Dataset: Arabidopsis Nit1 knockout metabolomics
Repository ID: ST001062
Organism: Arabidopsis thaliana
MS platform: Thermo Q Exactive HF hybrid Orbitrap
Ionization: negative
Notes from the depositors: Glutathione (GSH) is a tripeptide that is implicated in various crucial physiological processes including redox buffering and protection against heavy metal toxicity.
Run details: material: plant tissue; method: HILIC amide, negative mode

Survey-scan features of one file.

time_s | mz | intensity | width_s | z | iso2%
158 | 362.073 | 1.9e6 | 10 | - | -
158 | 432.188 | 1.3e6 | 6 | 1 | -
158 | 420.151 | 6.8e5 | 4 | - | -
158 | 200.020 | 7.4e5 | 4 | - | -
159 | 61.395 | 1.6e6 | 3 | - | -
161 | 425.069 | 3.0e6 | 4 | 1 | -
161 | 446.167 | 1.5e6 | 3 | - | -
161 | 240.902 | 1.3e6 | 3 | - | -
161 | 116.927 | 6.2e5 | 6 | - | -
163 | 200.019 | 7.8e5 | 4 | - | -
163 | 164.937 | 4.6e5 | 5 | - | -
163 | 254.015 | 3.3e5 | 12 | - | -
163 | 62.399 | 5.5e5 | 7 | - | -
163 | 324.057 | 1.1e6 | 2 | - | -
163 | 236.005 | 3.6e5 | 8 | - | -
164 | 62.587 | 1.8e6 | 4 | - | -
164 | 61.395 | 1.6e6 | 4 | - | -
164 | 110.975 | 6.8e5 | 5 | - | -
165 | 131.034 | 3.1e5 | 2 | - | -
166 | 91.002 | 8.1e5 | 3 | - | -
166 | 396.105 | 7.8e5 | 4 | - | -
166 | 61.590 | 4.8e5 | 12 | - | -
166 | 182.045 | 8.3e5 | 2 | - | -
166 | 303.887 | 5.8e5 | 6 | - | -
167 | 241.911 | 1.8e6 | 3 | - | -
167 | 213.916 | 8.7e5 | 3 | - | -
167 | 103.919 | 7.7e5 | 4 | - | -
167 | 116.927 | 6.1e5 | 2 | - | -
167 | 282.902 | 6.0e5 | 3 | - | -
167 | 197.906 | 4.3e5 | 2 | - | -
167 | 265.912 | 1.2e6 | 4 | - | -
167 | 188.903 | 1.0e6 | 9 | - | -
168 | 286.897 | 3.0e5 | 3 | - | -
169 | 254.015 | 4.9e5 | 6 | - | -
170 | 336.057 | 2.3e6 | 8 | - | -
170 | 415.049 | 1.4e6 | 5 | - | -
170 | 337.130 | 3.2e5 | 4 | - | -
172 | 62.561 | 2.6e5 | 3 | - | -
172 | 62.587 | 1.9e6 | 14 | - | -
172 | 213.916 | 1.2e6 | 4 | - | -
172 | 164.937 | 6.2e5 | 2 | - | -
173 | 304.245 | 2.7e5 | 3 | - | -
173 | 217.035 | 6.9e5 | 3 | - | -
174 | 248.894 | 5.7e5 | 2 | - | -
174 | 100.932 | 2.6e5 | 6 | - | -
175 | 212.075 | 8.3e5 | 6 | - | -
176 | 385.114 | 3.7e6 | 5 | 1 | -
176 | 245.030 | 5.7e5 | 8 | - | -
176 | 157.137 | 2.7e5 | 4 | - | -
177 | 241.911 | 2.5e6 | 2 | - | -
177 | 269.907 | 1.9e6 | 2 | - | -
177 | 240.902 | 1.3e6 | 2 | - | -
177 | 112.030 | 1.3e6 | 3 | - | -
177 | 239.903 | 1.1e6 | 13 | - | -
177 | 345.046 | 9.9e5 | 2 | - | -
177 | 61.420 | 3.3e5 | 5 | - | -
177 | 464.104 | 2.6e5 | 4 | - | -
178 | 62.588 | 1.8e6 | 6 | - | -
178 | 112.027 | 1.6e6 | 7 | - | -
178 | 788.205 | 2.7e5 | 3 | - | -
179 | 450.198 | 2.5e6 | 6 | - | -
179 | 451.118 | 1.1e6 | 5 | - | -
179 | 247.892 | 3.6e5 | 20 | - | -
179 | 62.388 | 3.1e5 | 5 | - | -
179 | 213.916 | 1.4e6 | 3 | - | -
179 | 290.063 | 1.4e6 | 4 | - | -
179 | 200.020 | 6.2e5 | 5 | - | -
179 | 448.282 | 3.7e5 | 8 | - | -
180 | 103.919 | 9.9e5 | 6 | - | -
180 | 248.894 | 5.7e5 | 4 | - | -
180 | 408.042 | 3.8e5 | 11 | - | -
180 | 61.395 | 1.9e6 | 3 | - | -
180 | 149.912 | 2.6e5 | 6 | - | -
181 | 254.015 | 5.5e5 | 6 | - | -
181 | 197.906 | 3.8e5 | 17 | - | -
182 | 195.052 | 1.4e6 | 4 | - | -
182 | 582.183 | 1.1e6 | 8 | - | -
182 | 115.920 | 2.7e5 | 6 | - | -
184 | 362.073 | 1.4e6 | 6 | - | -
184 | 265.912 | 9.5e5 | 2 | - | -
184 | 159.029 | 2.5e5 | 3 | - | -
185 | 62.588 | 1.5e6 | 4 | - | -
185 | 61.420 | 2.9e5 | 4 | - | -
186 | 61.395 | 2.2e6 | 4 | - | -
186 | 237.140 | 1.7e6 | 2 | - | -
186 | 269.906 | 1.7e6 | 3 | - | -
186 | 560.275 | 1.4e6 | 2 | - | -
186 | 303.887 | 1.3e6 | 4 | - | -
186 | 247.892 | 3.6e5 | 7 | - | -
188 | 62.399 | 7.2e5 | 10 | - | -
189 | 62.561 | 3.3e5 | 14 | - | -
189 | 240.036 | 1.7e6 | 3 | - | -
189 | 100.932 | 6.3e5 | 7 | - | -
190 | 115.919 | 2.5e5 | 8 | - | -
191 | 464.177 | 6.0e5 | 3 | - | -
191 | 203.019 | 1.4e6 | 4 | - | -
191 | 248.893 | 3.1e5 | 3 | - | -
192 | 164.937 | 6.1e5 | 2 | - | -
192 | 61.420 | 3.3e5 | 8 | - | -
192 | 200.020 | 2.7e5 | 5 | - | -
193 | 62.588 | 2.0e6 | 3 | - | -
193 | 211.024 | 3.9e6 | 6 | - | -
193 | 175.024 | 2.6e6 | 9 | - | -
193 | 61.590 | 5.3e5 | 12 | - | -
194 | 241.892 | 3.4e5 | 6 | - | -
194 | 193.910 | 2.9e5 | 4 | - | -
195 | 212.004 | 3.5e5 | 7 | - | -
196 | 247.947 | 3.6e6 | 75 | - | -
196 | 124.983 | 2.9e6 | 30 | - | -
196 | 62.587 | 2.3e6 | 19 | - | -
199 | 334.011 | 3.2e5 | 6 | - | -
199 | 282.102 | 2.1e6 | 6 | - | -
199 | 450.199 | 2.0e6 | 8 | - | -
199 | 61.395 | 2.3e6 | 13 | - | -
199 | 582.183 | 6.8e5 | 8 | - | -
200 | 241.911 | 4.0e6 | 3 | - | -
200 | 269.906 | 2.2e6 | 2 | - | -
200 | 103.919 | 1.5e6 | 3 | - | -
200 | 385.114 | 1.3e6 | 7 | - | -
200 | 345.046 | 1.0e6 | 4 | - | -
200 | 197.906 | 1.0e6 | 3 | - | -
200 | 408.042 | 9.4e5 | 5 | - | -
200 | 149.912 | 7.3e5 | 7 | - | -
200 | 353.084 | 3.7e5 | 4 | - | -
201 | 112.027 | 7.3e5 | 8 | - | -
202 | 61.395 | 2.4e6 | 2 | - | -
204 | 175.024 | 1.2e6 | 3 | - | -
204 | 450.199 | 1.1e6 | 3 | - | -
204 | 188.903 | 4.0e5 | 3 | - | -
204 | 269.907 | 1.3e6 | 6 | - | -
205 | 241.892 | 3.4e5 | 6 | - | -
205 | 61.590 | 3.3e5 | 8 | - | -
205 | 100.932 | 2.9e5 | 6 | - | -
205 | 193.910 | 2.7e5 | 3 | - | -
206 | 61.995 | 4.2e6 | 3 | - | -
207 | 61.395 | 2.4e6 | 8 | - | -
207 | 62.587 | 2.3e6 | 8 | - | -
207 | 282.902 | 8.2e5 | 6 | - | -
208 | 61.579 | 7.5e5 | 11 | - | -
208 | 241.911 | 3.8e6 | 2 | - | -
208 | 213.916 | 2.1e6 | 6 | - | -
208 | 103.919 | 1.8e6 | 9 | - | -
208 | 239.903 | 1.2e6 | 8 | - | -
208 | 197.906 | 1.1e6 | 3 | - | -
208 | 265.912 | 1.1e6 | 4 | - | -
208 | 247.892 | 7.0e5 | 8 | - | -
208 | 248.894 | 3.3e5 | 7 | - | -
208 | 280.046 | 2.7e5 | 3 | - | -
209 | 124.983 | 2.9e6 | 15 | - | -
209 | 115.920 | 7.7e5 | 4 | - | -
209 | 116.927 | 7.2e5 | 3 | - | -
209 | 388.089 | 3.5e5 | 5 | - | -
210 | 62.588 | 2.2e6 | 3 | - | -
210 | 451.071 | 1.6e6 | 3 | - | -
210 | 61.590 | 3.5e5 | 9 | - | -
210 | 223.036 | 6.0e5 | 4 | - | -
211 | 425.069 | 3.8e5 | 7 | - | -
212 | 61.395 | 2.2e6 | 6 | - | -
212 | 62.587 | 2.4e6 | 3 | - | -
212 | 240.902 | 1.6e6 | 10 | - | -
212 | 162.913 | 8.8e5 | 5 | - | -
212 | 257.894 | 7.6e5 | 3 | - | -
212 | 276.868 | 6.4e5 | 4 | - | -
213 | 450.199 | 4.0e5 | 3 | - | -
214 | 303.887 | 3.0e6 | 10 | - | -
214 | 62.588 | 1.8e6 | 3 | - | -
214 | 239.903 | 1.5e6 | 3 | - | -
214 | 265.912 | 7.0e5 | 3 | - | -
214 | 248.893 | 2.9e5 | 3 | - | -
215 | 197.906 | 9.7e5 | 2 | - | -
215 | 61.420 | 3.9e5 | 6 | - | -
216 | 305.070 | 3.6e6 | 2 | - | -
216 | 140.968 | 3.6e6 | 1 | - | -
216 | 245.895 | 4.3e6 | 6 | - | -
216 | 138.019 | 3.5e5 | 3 | - | -
216 | 741.473 | 1.5e6 | 2 | 1 | -
216 | 743.488 | 1.4e6 | 2 | 1 | -
216 | 115.002 | 1.1e6 | 1 | - | -
216 | 289.020 | 6.8e5 | 2 | - | -
216 | 281.099 | 3.8e5 | 7 | - | -
217 | 263.016 | 1.2e6 | 14 | - | -
217 | 115.920 | 4.6e5 | 38 | - | -
217 | 182.926 | 2.7e5 | 5 | - | -
217 | 214.880 | 1.6e6 | 9 | - | -
218 | 221.045 | 1.6e6 | 5 | 1 | -
219 | 385.089 | 1.1e6 | 6 | 1 | -
219 | 61.996 | 6.5e5 | 4 | - | -
219 | 105.018 | 2.9e5 | 18 | - | -
220 | 152.034 | 5.8e5 | 16 | - | -
220 | 200.019 | 5.3e5 | 36 | - | -
220 | 301.031 | 2.6e5 | 21 | - | -
220 | 197.807 | 2.8e6 | 5 | 1 | 44
220 | 195.810 | 2.2e6 | 5 | - | -
220 | 322.093 | 1.7e6 | 5 | 1 | -
220 | 100.932 | 1.6e6 | 5 | - | -
220 | 146.965 | 1.3e6 | 9 | - | -
220 | 115.002 | 1.2e6 | 11 | - | -
220 | 385.114 | 1.1e6 | 15 | - | -
220 | 417.087 | 1.1e6 | 11 | 1 | -
220 | 134.894 | 8.7e5 | 22 | - | -
